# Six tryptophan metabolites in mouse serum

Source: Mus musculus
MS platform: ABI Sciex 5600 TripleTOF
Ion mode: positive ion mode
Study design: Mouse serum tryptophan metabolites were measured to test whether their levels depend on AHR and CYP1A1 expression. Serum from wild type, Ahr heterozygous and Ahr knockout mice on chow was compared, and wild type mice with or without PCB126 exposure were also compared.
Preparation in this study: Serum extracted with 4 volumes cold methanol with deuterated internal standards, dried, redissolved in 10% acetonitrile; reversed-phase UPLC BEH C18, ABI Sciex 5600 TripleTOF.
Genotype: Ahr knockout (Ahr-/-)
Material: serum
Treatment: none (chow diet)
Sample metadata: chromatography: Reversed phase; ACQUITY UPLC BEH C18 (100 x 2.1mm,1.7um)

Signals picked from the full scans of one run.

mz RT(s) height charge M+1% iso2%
387.8415 10 7.3e1 - - -
223.9052 10 4.9e1 - - -
519.1362 16 8.6e1 - - -
229.1400 16 7.6e1 - - -
228.0845 16 6.6e1 - - -
206.9490 18 7.9e1 - - -
297.8376 18 7.2e1 - - -
191.1042 18 5.5e1 - - -
160.9645 21 1.1e2 - - -
171.9909 21 9.3e1 - - -
131.1171 21 4.9e1 - - -
88.0752 23 3.3e1 - - -
293.8510 26 1.2e2 - - -
253.8363 26 1.0e2 - - -
159.1144 26 7.3e1 - - -
262.8590 26 6.6e1 - - -
443.7586 26 4.6e1 - - -
141.0923 26 4.5e1 - - -
108.9621 26 4.5e1 - - -
291.8597 26 3.7e1 - - -
314.8271 29 6.3e1 - - -
145.1322 29 3.8e1 - - -
183.0736 31 5.1e1 - - -
257.1467 34 9.7e1 - - -
234.9477 34 7.9e1 - - -
271.2612 34 5.2e1 - - -
285.2805 34 4.8e1 - - -
123.0433 34 3.5e1 - - -
98.9835 34 3.3e1 - - -
80.0494 34 3.0e1 - - -
69.0097 34 2.7e1 - - -
414.7452 36 1.1e2 - - -
295.8560 36 9.6e1 - - -
213.1107 36 6.8e1 - - -
155.9737 36 6.5e1 - - -
315.8418 36 5.6e1 - - -
171.0989 36 3.9e1 - - -
90.9027 36 2.5e1 - - -
60.0444 39 2.9e1 - - -
372.1000 42 5.9e1 - - -
177.0907 42 3.8e1 - - -
123.0545 44 2.3e1 - - -
194.1178 47 9.9e2 - - -
382.7934 47 1.2e2 - - -
234.9442 47 1.1e2 - - -
311.8739 47 8.1e1 - - -
145.0483 47 6.5e1 - - -
55.0086 49 1.5e2 - - -
253.1798 49 5.6e1 - - -
146.1651 52 6.2e2 - - -
122.9633 52 3.1e2 - - -
138.9716 52 4.4e1 - - -
97.0276 67 1.3e3 - - -
449.0758 67 1.1e3 - - -
145.0485 67 8.1e2 - - -
126.0230 67 5.3e2 - - -
397.1324 73 1.1e3 - - -
266.0739 73 2.9e2 - - -
190.9925 75 5.6e2 - - -
347.0213 75 1.8e2 - - -
61.0103 78 1.0e3 - - -
356.9504 78 6.7e2 - - -
279.9683 78 5.2e2 - - -
414.9834 78 4.2e2 - - -
133.0606 78 2.5e2 - - -
157.0346 78 2.4e2 - - -
81.6124 78 1.8e2 - - -
405.0255 80 4.4e2 - - -
432.0116 80 3.5e2 - - -
65.9929 80 3.2e2 - - -
391.2857 80 3.1e2 - - -
246.9308 80 3.0e2 - - -
142.9469 80 3.0e2 - - -
330.0738 83 6.0e2 - - -
219.0976 83 5.3e2 - - -
115.0497 83 4.1e2 - - -
135.0024 83 3.8e2 - - -
248.9285 83 2.1e2 - - -
101.0029 86 1.0e3 - - -
130.0857 86 7.2e2 - - -
300.9883 86 5.3e2 - - -
261.0966 86 4.4e2 - - -
311.9971 86 3.4e2 - - -
159.1197 86 2.6e2 - - -
222.9711 86 2.5e2 - - -
203.4830 88 3.9e2 - - -
189.1237 88 3.1e2 - - -
55.0536 88 2.1e2 - - -
106.8097 88 2.0e2 - - -
174.9930 88 1.8e2 - - -
156.0767 88 1.3e2 - - -
159.0271 91 8.6e2 - - -
323.0010 91 3.5e2 - - -
131.9302 91 1.9e2 - - -
205.9865 93 1.2e3 - - -
361.2328 93 8.0e2 - - -
407.2389 93 6.3e2 - - -
177.9922 93 5.0e2 - - -
113.9631 93 4.1e2 - - -
364.0646 93 4.0e2 - - -
171.0263 93 3.8e2 - - -
188.9844 93 3.4e2 - - -
332.9567 93 3.1e2 - - -
382.0127 93 2.3e2 - - -
161.9616 93 1.3e2 - - -
234.9894 96 9.8e2 - - -
291.9870 96 9.6e2 - - -
382.0184 96 8.1e2 - - -
113.0198 96 4.6e2 - - -
333.9829 96 4.4e2 - - -
190.9641 96 3.2e2 - - -
231.9897 96 2.1e2 - - -
172.0397 99 4.8e2 - - -
331.0007 99 3.9e2 - - -
53.0134 99 3.2e2 - - -
139.0018 101 1.2e3 - - -
427.0984 101 6.1e2 - - -
56.0494 101 5.8e2 - - -
344.9248 101 3.7e2 - - -
199.0207 101 2.5e2 - - -
163.0803 101 1.8e2 - - -
84.0439 104 5.5e2 - - -
391.2825 104 4.9e2 - - -
161.0945 104 3.6e2 - - -
201.9551 104 2.3e2 - - -
313.1436 104 2.1e2 - - -
384.2474 106 3.4e2 - - -
243.0845 109 1.1e3 - - -
213.1251 109 4.7e2 - - -
233.1136 111 7.8e2 - - -
241.1552 111 7.7e2 - - -
122.9628 117 1.2e2 - - -
164.9204 119 3.4e2 - - -
265.0209 119 3.3e2 - - -
459.0457 119 3.2e2 - - -
154.0484 119 2.3e2 - - -
350.9981 119 2.1e2 - - -
142.9370 119 1.8e2 - - -
127.0361 122 1.0e3 - - -
204.9782 122 3.7e2 - - -
145.0481 122 1.8e2 - - -
143.9573 122 1.8e2 - - -
182.9622 122 1.7e2 - - -
233.9816 122 1.1e2 - - -
86.0599 124 9.1e2 - - -
199.9993 124 2.6e2 - - -
191.0809 127 4.5e2 - - -
203.9708 127 4.0e2 - - -
129.0658 127 3.9e2 - - -
128.0702 130 5.0e2 - - -
135.4493 130 4.6e2 - - -
134.1063 130 4.1e2 - - -
613.1656 130 4.0e2 - - -
167.4168 130 2.8e2 - - -
145.9557 130 2.0e2 - - -
341.0908 130 1.0e2 - - -
316.1359 132 1.0e3 - - -
131.9308 132 3.6e2 - - -
68.9933 132 1.6e2 - - -
248.1473 132 1.6e2 - - -
128.9722 132 1.3e2 - - -
270.9665 132 1.1e2 - - -
387.5665 132 8.1e1 - - -
102.0925 132 6.7e1 - - -
339.1555 135 1.2e3 1 20 -
335.1221 135 2.2e2 - - -
132.0793 135 9.6e1 - - -
185.1152 135 7.7e1 - - -
129.0539 137 1.2e2 - - -
159.1137 137 1.2e2 - - -
338.1201 137 9.6e1 - - -
141.9581 140 1.1e3 - - -
382.8401 140 1.7e2 - - -
332.9591 140 1.5e2 - - -
275.8867 140 1.3e2 - - -
139.9627 140 1.2e2 - - -
156.9642 140 1.2e2 - - -
173.0785 140 1.1e2 - - -
184.9817 140 1.1e2 - - -
116.0703 140 9.1e1 - - -
73.9438 140 5.5e1 - - -
484.1174 143 1.5e2 - - -
190.9320 143 1.4e2 - - -
243.0741 143 1.1e2 - - -
519.1372 143 9.8e1 - - -
147.0756 143 9.7e1 - - -
299.1385 143 8.3e1 - - -
134.0815 143 8.1e1 - - -
222.0931 143 7.1e1 - - -
84.9591 143 6.6e1 - - -
99.9682 143 6.4e1 - - -
258.8861 143 6.0e1 - - -
115.9632 143 4.6e1 - - -
208.9432 145 2.4e2 - - -
236.9420 145 2.0e2 - - -
249.1834 145 1.8e2 - - -
404.8185 145 1.4e2 - - -
392.2874 145 1.4e2 - - -
77.3426 145 9.6e1 - - -
171.0999 145 9.1e1 - - -
114.9699 145 8.0e1 - - -
110.0596 145 7.3e1 - - -
98.9610 145 6.7e1 - - -
361.2342 145 5.6e1 - - -
139.1123 145 4.7e1 - - -
347.1558 148 1.2e2 - - -
321.1429 148 5.5e1 - - -
75.0259 150 1.0e3 - - -
113.1067 150 1.7e2 - - -
153.0035 150 1.0e2 - - -
524.7694 150 8.1e1 - - -
204.9796 153 4.0e2 - - -
256.9409 153 2.1e2 - - -
155.0807 153 2.0e2 - - -
149.0206 153 1.9e2 - - -
127.0377 153 1.9e2 - - -
189.9612 153 1.9e2 - - -
258.1338 153 1.5e2 - - -
309.2043 153 1.4e2 - - -
240.9697 153 1.4e2 - - -
155.0018 153 1.1e2 - - -
376.8903 153 1.1e2 - - -
204.0558 153 1.0e2 - - -
360.9171 153 9.1e1 - - -
245.0778 153 9.1e1 - - -
278.1480 153 7.7e1 - - -
271.2610 153 7.6e1 - - -
426.7999 153 7.5e1 - - -
285.2763 153 7.2e1 - - -
182.9846 153 7.1e1 - - -
436.0905 153 6.8e1 - - -
114.0909 153 4.9e1 - - -
285.0834 156 2.6e2 - - -
153.0405 156 2.6e2 - - -
59.0488 156 1.1e2 - - -
367.1497 156 1.1e2 - - -
326.5880 156 7.8e1 - - -
253.9534 156 5.1e1 - - -
279.1594 156 4.9e1 - - -
126.0221 156 3.6e1 - - -
371.6016 158 5.6e1 - - -
189.1017 161 1.0e3 1 15 -
117.9341 161 1.6e2 - - -
427.0936 161 7.1e1 - - -
469.1060 163 5.7e2 - - -
162.1125 163 1.4e2 - - -
471.1051 163 1.1e2 - - -
608.0872 163 9.6e1 - - -
110.0086 163 8.4e1 - - -
533.7162 163 7.9e1 - - -
145.9295 163 7.0e1 - - -
131.9672 163 6.3e1 - - -
445.1252 163 6.2e1 - - -
416.3747 163 4.0e1 - - -
162.0761 166 2.9e2 - - -
210.9240 166 1.9e2 - - -
345.8246 166 1.5e2 - - -
262.8889 166 1.1e2 - - -
136.9219 166 1.0e2 - - -
313.8702 166 1.0e2 - - -
280.9957 166 1.0e2 - - -
491.0857 166 9.3e1 - - -
257.2469 166 9.1e1 - - -
56.9415 166 8.8e1 - - -
285.2797 166 7.8e1 - - -
223.0643 166 6.6e1 - - -
130.0854 166 4.5e1 - - -
348.1774 168 9.5e2 1 25 -
372.1021 168 1.0e2 - - -
392.7969 168 9.8e1 - - -
167.9159 168 9.5e1 - - -
318.0759 168 9.3e1 - - -
413.7711 168 8.5e1 - - -
180.0903 168 8.3e1 - - -
217.1060 168 8.1e1 - - -
235.1690 168 7.6e1 - - -
316.9857 168 7.0e1 - - -
292.1019 168 6.2e1 - - -
139.0025 168 4.4e1 - - -
97.9681 171 3.8e2 - - -
279.0937 171 1.7e2 - - -
195.9137 171 1.6e2 - - -
275.8879 171 1.5e2 - - -
332.0962 171 1.3e2 - - -
310.8486 171 1.3e2 - - -
186.9565 171 1.2e2 - - -
60.0439 171 7.7e1 - - -
194.1174 174 1.1e3 - - -
204.1228 174 3.9e2 - - -
317.1379 174 3.7e2 - - -
308.0872 174 2.2e2 - - -
182.0811 174 1.9e2 - - -
159.9628 174 1.4e2 - - -
233.9800 174 5.2e1 - - -
144.0652 176 1.5e2 - - -
274.0936 176 9.8e1 - - -
162.0558 176 9.4e1 - - -
655.1672 179 1.3e3 - - -
160.0755 179 6.6e2 - - -
328.0881 179 6.4e2 - - -
297.1081 179 4.0e2 - - -
349.1418 179 2.2e2 - - -
281.1518 179 1.8e2 - - -
160.1337 179 8.7e1 - - -
371.3139 179 7.0e1 - - -
122.0956 181 2.1e2 - - -
101.0591 181 1.7e2 - - -
363.0318 181 1.2e2 - - -
211.0593 181 7.1e1 - - -
243.0844 184 1.3e3 - - -
185.0802 184 4.8e2 - - -
136.0749 184 2.1e2 - - -
313.1446 184 1.8e2 - - -
121.0638 184 9.2e1 - - -
199.1075 187 2.5e2 - - -
212.0892 187 1.4e2 - - -
259.0771 192 3.4e2 - - -
142.9383 192 3.2e2 - - -
210.9236 192 3.1e2 - - -
221.0916 192 1.7e2 - - -
284.8691 192 1.6e2 - - -
133.9260 192 1.2e2 - - -
297.1432 194 1.3e3 1 21 -
120.0447 194 2.0e2 - - -
177.9470 194 1.1e2 - - -
55.0105 197 1.4e2 - - -
75.0436 197 6.2e1 - - -
505.1003 200 7.1e2 1 35 -
168.0625 200 5.3e2 - - -
146.0800 200 1.8e2 - - -
187.0848 200 1.3e2 - - -
123.0446 200 8.5e1 - - -
128.9703 200 7.7e1 - - -
127.0723 202 8.6e2 - - -
53.0131 202 3.2e2 - - -
56.9645 202 3.8e1 - - -
183.0637 205 1.3e2 - - -
98.9831 205 7.2e1 - - -
171.0992 205 5.7e1 - - -
143.9586 207 1.8e2 - - -
279.0950 207 1.5e2 - - -
355.1103 207 8.7e1 - - -
393.2976 207 8.0e1 - - -
126.9588 207 7.0e1 - - -
225.0725 210 8.1e2 - - -
180.1009 210 4.5e2 - - -
255.0572 210 2.6e2 - - -
204.1241 210 2.0e2 - - -
291.9535 210 1.2e2 - - -
332.9562 210 1.1e2 - - -
193.9195 212 2.3e2 - - -
102.0906 212 1.1e2 - - -
262.8881 212 9.8e1 - - -
53.8443 212 7.9e1 - - -
279.1344 215 1.0e3 1 13 -
137.0586 215 6.5e2 - - -
234.9463 215 1.9e2 - - -
190.9318 215 1.1e2 - - -
98.9607 215 1.1e2 - - -
115.9632 215 1.0e2 - - -
171.9909 215 8.8e1 - - -
255.1338 218 3.5e2 - - -
185.0799 218 3.0e2 - - -
201.0729 218 2.6e2 - - -
195.9133 218 1.1e2 - - -
60.0440 218 5.0e1 - - -
275.8839 220 8.5e1 - - -
173.0799 223 2.7e2 - - -
308.0786 225 1.6e2 - - -
157.0839 225 1.5e2 - - -
183.0671 225 9.5e1 - - -
195.9103 228 9.5e1 - - -
143.0719 231 8.0e2 - - -
221.0911 231 6.5e2 - - -
171.0630 231 4.9e2 - - -
272.1340 231 3.1e2 - - -
91.0535 231 2.7e2 - - -
318.1647 231 2.6e2 - - -
613.1568 231 2.2e2 - - -
62.8654 231 1.8e2 - - -
77.3424 231 1.4e2 - - -
84.9594 231 8.7e1 - - -
177.9479 233 2.9e2 - - -
194.1166 233 2.0e2 - - -
72.9363 233 1.9e2 - - -
208.9427 236 2.2e2 - - -
291.1343 236 1.4e2 - - -
123.0447 236 1.3e2 - - -
68.0114 238 1.0e3 - - -
276.1808 238 4.2e2 - - -
304.1501 241 3.8e2 - - -
68.9930 241 1.9e2 - - -
303.6147 244 3.1e2 - - -
182.0806 244 2.9e2 - - -
210.9218 244 1.4e2 - - -
127.0390 244 1.3e2 - - -
166.0849 244 1.0e2 - - -
271.1146 246 6.6e2 - - -
213.1115 246 3.5e2 - - -
134.0809 246 1.3e2 - - -
